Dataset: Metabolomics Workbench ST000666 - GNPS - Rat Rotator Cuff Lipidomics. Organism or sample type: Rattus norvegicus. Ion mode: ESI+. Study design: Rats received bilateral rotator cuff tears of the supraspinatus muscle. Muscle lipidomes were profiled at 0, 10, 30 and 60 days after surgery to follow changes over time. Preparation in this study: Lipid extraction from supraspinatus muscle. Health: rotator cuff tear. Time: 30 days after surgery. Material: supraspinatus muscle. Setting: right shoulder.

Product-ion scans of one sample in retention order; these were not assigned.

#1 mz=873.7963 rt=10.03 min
853.728, 100; 856.742, 55; 576.504, 50; 575.498, 39
600.502, 33; 599.496, 28; 577.511, 21; 574.490, 17
578.514, 16; 573.483, 12; 597.485, 10; 598.491, 9
837.692, 8; 601.509, 8; 602.514, 8; 551.494, 7
550.488, 5; 604.532, 5; 552.497, 4; 603.528, 4
838.730, 4

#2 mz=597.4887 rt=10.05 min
597.486, 100; 561.486, 44; 495.438, 15; 311.255, 2

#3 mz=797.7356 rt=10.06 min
649.516, 100; 797.735, 93; 625.516, 86; 599.501, 52
523.460, 16; 524.466, 15; 525.475, 12; 551.497, 11
552.504, 11; 522.458, 8; 497.446, 6; 526.480, 6
649.632, 5; 496.444, 5; 597.491, 4

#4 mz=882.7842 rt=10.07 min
879.744, 100; 537.487, 83; 623.502, 25; 609.486, 22
865.727, 13; 861.750, 10; 575.502, 8; 311.237, 8
561.484, 6; 577.516, 4

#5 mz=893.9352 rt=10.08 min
882.754, 100; 537.486, 62; 609.485, 19; 623.503, 18
879.745, 11; 865.728, 5

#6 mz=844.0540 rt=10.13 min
829.730, 100; 573.487, 26; 547.472, 16; 811.718, 9
601.516, 6; 551.510, 5; 549.488, 4

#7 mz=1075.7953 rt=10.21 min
953.757, 100; 195.036, 48; 939.811, 28; 1075.791, 20

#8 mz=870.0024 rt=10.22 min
563.503, 100; 561.487, 79; 601.519, 76; 575.503, 50
587.503, 45; 589.518, 25; 860.770, 20; 573.489, 16
843.747, 6

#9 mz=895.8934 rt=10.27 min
589.519, 100; 587.504, 45; 599.503, 42; 601.518, 41
869.758, 10; 886.789, 7; 575.502, 4

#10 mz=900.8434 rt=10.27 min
883.766, 100; 603.527, 76; 601.512, 74; 602.523, 62
578.523, 59; 627.526, 53; 579.526, 52; 600.507, 48
626.522, 44; 599.500, 35; 577.516, 32; 604.539, 20
605.541, 20; 552.506, 17; 553.510, 14; 576.507, 14
598.491, 14; 625.519, 12; 865.756, 11; 551.501, 8
897.940, 8; 314.273, 7; 313.272, 7; 589.519, 7
895.758, 6; 575.502, 6; 882.763, 6; 288.241, 5

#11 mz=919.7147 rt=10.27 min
919.724, 100; 603.528, 46; 601.514, 37; 602.525, 35
578.523, 33; 627.524, 31; 900.789, 30; 579.526, 29
600.507, 25; 626.523, 21; 883.765, 20; 577.512, 18
599.496, 18; 605.542, 12; 604.540, 10; 552.508, 9
553.508, 8; 576.506, 7; 625.516, 7; 313.275, 6
598.489, 5; 551.500, 4; 314.278, 3; 575.503, 3
339.290, 3; 340.292, 3; 597.488, 2; 865.749, 2

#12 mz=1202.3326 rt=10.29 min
1202.335, 100; 963.816, 92; 1024.834, 51; 941.794, 50
960.801, 20; 429.090, 13; 355.070, 10; 919.713, 10
679.564, 9; 503.108, 7; 946.791, 7; 919.760, 7
1024.699, 7; 878.730, 5; 963.707, 4; 299.062, 4

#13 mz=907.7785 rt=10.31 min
907.775, 100; 891.760, 28; 889.793, 12; 625.518, 4
651.533, 3; 603.535, 3; 577.517, 3; 313.252, 2
287.237, 1; 575.503, 1

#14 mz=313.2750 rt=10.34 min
313.277, 100; 57.073, 26; 149.023, 16; 57.035, 8
173.131, 7; 71.084, 7; 95.087, 7; 91.055, 5
201.168, 5; 143.084, 4; 85.100, 3; 239.241, 3
67.065, 1; 257.241, 1; 55.059, 1; 69.070, 1

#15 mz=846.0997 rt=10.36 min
577.517, 100; 831.742, 61; 575.505, 46; 551.503, 32
653.550, 25; 651.530, 19; 813.732, 6

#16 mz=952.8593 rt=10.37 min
603.535, 100; 935.800, 37; 623.505, 20; 651.532, 19
627.536, 18; 605.543, 18; 625.519, 17; 924.807, 16
653.545, 16; 604.538, 15; 655.556, 12; 631.559, 12
652.540, 12; 630.555, 11; 654.554, 11; 907.774, 9
650.523, 9; 577.517, 8; 341.305, 7; 602.526, 7
337.274, 6; 339.290, 6; 629.550, 4; 287.236, 4
269.226, 4

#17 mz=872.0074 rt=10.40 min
857.763, 100; 601.523, 20; 839.751, 8; 575.507, 4

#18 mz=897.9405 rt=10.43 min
589.521, 100; 563.505, 89; 575.504, 82; 565.520, 72
603.537, 44; 577.520, 38; 561.487, 20; 591.536, 15
862.791, 8

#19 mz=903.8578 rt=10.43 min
603.530, 100; 605.542, 80; 601.514, 73; 604.533, 69
606.545, 55; 602.519, 53; 886.787, 48; 599.504, 26
600.507, 21; 629.540, 6; 577.516, 6; 627.535, 5
885.784, 5; 630.545, 5; 868.775, 5; 607.556, 5
900.952, 4

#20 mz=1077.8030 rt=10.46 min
942.833, 100; 195.036, 51; 1077.808, 30; 941.828, 6

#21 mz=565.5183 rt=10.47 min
565.518, 100; 371.054, 50; 561.512, 47; 195.036, 11
329.008, 7; 310.997, 2

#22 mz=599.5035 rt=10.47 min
599.503, 100; 565.519, 32; 371.054, 13; 561.501, 8
195.037, 3; 329.009, 2; 263.237, 2; 311.000, 1

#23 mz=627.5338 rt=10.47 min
627.535, 100; 599.504, 84; 565.517, 11

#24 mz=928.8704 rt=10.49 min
911.799, 100; 629.543, 52; 655.558, 47; 578.523, 46
579.527, 42; 628.539, 41; 617.552, 38; 627.530, 35
654.554, 35; 605.543, 28; 601.519, 27; 604.538, 26
615.538, 24; 631.559, 23; 626.522, 20; 914.817, 19
577.518, 18; 630.554, 17; 599.504, 17; 603.533, 16
893.790, 10; 653.550, 9; 607.556, 8; 606.554, 8
925.880, 7; 897.795, 7; 625.518, 7; 580.536, 6

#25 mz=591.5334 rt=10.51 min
589.520, 100; 591.534, 89; 369.352, 42; 395.075, 6

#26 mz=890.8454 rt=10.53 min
577.519, 100; 603.534, 68; 575.505, 17; 579.535, 9
605.549, 9; 593.544, 6; 591.530, 6; 265.254, 6
592.537, 5; 590.522, 4; 602.522, 4

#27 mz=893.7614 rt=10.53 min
891.812, 100; 893.768, 56; 890.815, 8; 59.063, 5

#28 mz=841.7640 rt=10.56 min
551.504, 100; 841.772, 96; 833.760, 51; 577.518, 44
553.514, 33; 648.635, 29; 617.547, 18; 264.268, 9
833.598, 7; 537.533, 6; 630.621, 5; 567.525, 5
833.651, 4; 568.525, 4

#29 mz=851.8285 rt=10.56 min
578.522, 100; 577.519, 67; 552.506, 58; 551.504, 38
550.493, 14; 580.539, 10; 549.489, 8; 579.535, 5
606.555, 4

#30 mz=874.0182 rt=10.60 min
603.535, 100; 369.350, 32; 576.502, 6; 600.508, 5

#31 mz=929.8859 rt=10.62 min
630.552, 100; 632.568, 82; 602.522, 73; 629.550, 60
912.810, 57; 631.566, 49; 604.537, 48; 601.519, 48
628.538, 35; 603.535, 29; 627.535, 18; 656.569, 9
894.799, 8; 606.554, 6; 926.893, 5; 917.827, 5
576.507, 5; 600.508, 4

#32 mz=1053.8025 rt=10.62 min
630.554, 100; 632.569, 88; 602.522, 71; 629.551, 50
604.538, 47; 631.566, 46; 195.035, 43; 601.519, 39
628.537, 36; 1053.805, 28; 603.533, 28; 912.812, 18
627.537, 17; 929.836, 15; 656.571, 8; 600.510, 5
606.553, 5; 576.506, 5; 894.801, 4

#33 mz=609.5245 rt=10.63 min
537.522, 100; 537.490, 41; 609.530, 26

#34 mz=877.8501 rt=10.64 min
604.536, 100; 576.505, 83; 578.520, 67; 580.537, 66
603.533, 60; 577.518, 56; 575.502, 53; 579.534, 47
606.552, 8; 860.778, 7; 591.535, 7; 605.551, 7
565.520, 7; 875.029, 5; 563.504, 4; 263.237, 4

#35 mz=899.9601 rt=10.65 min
885.792, 100; 601.518, 23; 602.523, 11; 538.529, 8
603.535, 7; 868.785, 7; 537.524, 7; 612.543, 7
882.759, 5; 867.777, 5; 600.505, 5

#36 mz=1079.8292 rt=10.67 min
945.797, 100; 195.035, 17

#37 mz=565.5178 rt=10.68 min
563.538, 100; 565.521, 66; 371.053, 49; 195.035, 13
429.371, 7; 329.006, 5

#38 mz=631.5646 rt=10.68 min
631.562, 100; 565.517, 99; 563.538, 80; 371.054, 57
195.035, 21; 329.005, 10; 310.996, 6; 429.376, 4

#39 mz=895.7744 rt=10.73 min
605.550, 100; 577.519, 98; 579.534, 86; 895.780, 64
551.501, 8; 265.254, 6; 239.237, 5

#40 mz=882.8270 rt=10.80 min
882.832, 100; 605.551, 74; 875.795, 53; 580.525, 17
578.524, 16; 581.539, 16; 576.510, 15; 602.523, 13
608.560, 13; 579.528, 10; 609.562, 10; 575.505, 8
582.543, 8; 607.555, 8; 577.517, 6; 601.517, 6
583.550, 4; 604.543, 3

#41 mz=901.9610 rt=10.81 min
887.807, 100; 603.533, 35; 605.547, 25; 602.520, 20
604.535, 16; 882.827, 14; 607.565, 12; 601.518, 10
882.772, 6; 600.503, 6; 538.527, 5; 875.796, 5
580.532, 5; 870.801, 5; 884.782, 5; 614.561, 4

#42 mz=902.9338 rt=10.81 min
603.534, 100; 601.518, 53; 605.549, 47; 887.804, 29
602.520, 16; 604.537, 12; 885.797, 11; 629.550, 5

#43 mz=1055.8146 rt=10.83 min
971.878, 100; 945.860, 12; 1055.812, 11; 971.800, 9
195.035, 7

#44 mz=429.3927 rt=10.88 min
217.017, 100; 165.090, 91; 163.111, 19; 411.049, 15
205.121, 14; 191.106, 11; 177.090, 10; 149.095, 10
219.137, 9; 371.055, 9; 401.341, 8; 411.362, 7
233.153, 5; 175.110, 5; 201.127, 5; 195.037, 5

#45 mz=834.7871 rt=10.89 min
619.566, 100; 593.548, 28; 563.538, 25; 577.515, 14
834.792, 10

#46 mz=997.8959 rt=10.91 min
982.882, 100; 997.890, 83; 685.613, 70; 599.503, 34
965.856, 31; 683.596, 24; 681.578, 18; 687.626, 8
633.583, 8; 601.521, 8; 605.551, 8; 912.810, 7
655.571, 5

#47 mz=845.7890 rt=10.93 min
563.539, 100; 589.554, 56; 673.587, 53; 845.793, 32
836.803, 32; 537.522, 31; 565.555, 21; 577.519, 17
819.776, 9; 836.620, 7; 551.501, 6; 561.524, 4

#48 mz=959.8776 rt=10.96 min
959.882, 100; 944.863, 23; 660.600, 20; 659.597, 10
632.569, 8; 604.536, 7; 647.598, 7; 923.802, 6
645.583, 6; 603.533, 5; 631.565, 5; 601.518, 4
942.858, 3; 686.615, 3; 575.502, 3; 662.615, 2
576.504, 2; 688.630, 2; 578.523, 2; 685.614, 2
658.581, 2; 673.616, 1; 629.548, 1; 573.485, 1
671.600, 1; 944.772, 1; 577.519, 1; 927.843, 1

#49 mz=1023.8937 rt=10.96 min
959.883, 100; 660.601, 45; 659.596, 20; 1023.905, 19
632.567, 17; 604.535, 16; 938.822, 13; 603.534, 9
686.620, 8; 631.567, 7; 944.861, 6; 662.615, 6
942.863, 4; 576.507, 4; 575.510, 4

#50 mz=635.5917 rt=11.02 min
633.581, 100; 635.594, 79; 631.562, 33; 605.549, 16

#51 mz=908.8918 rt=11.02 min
607.557, 100; 606.553, 85; 609.572, 37; 608.568, 36
605.551, 27; 635.592, 24; 633.580, 10; 579.528, 9
634.585, 6; 578.521, 5
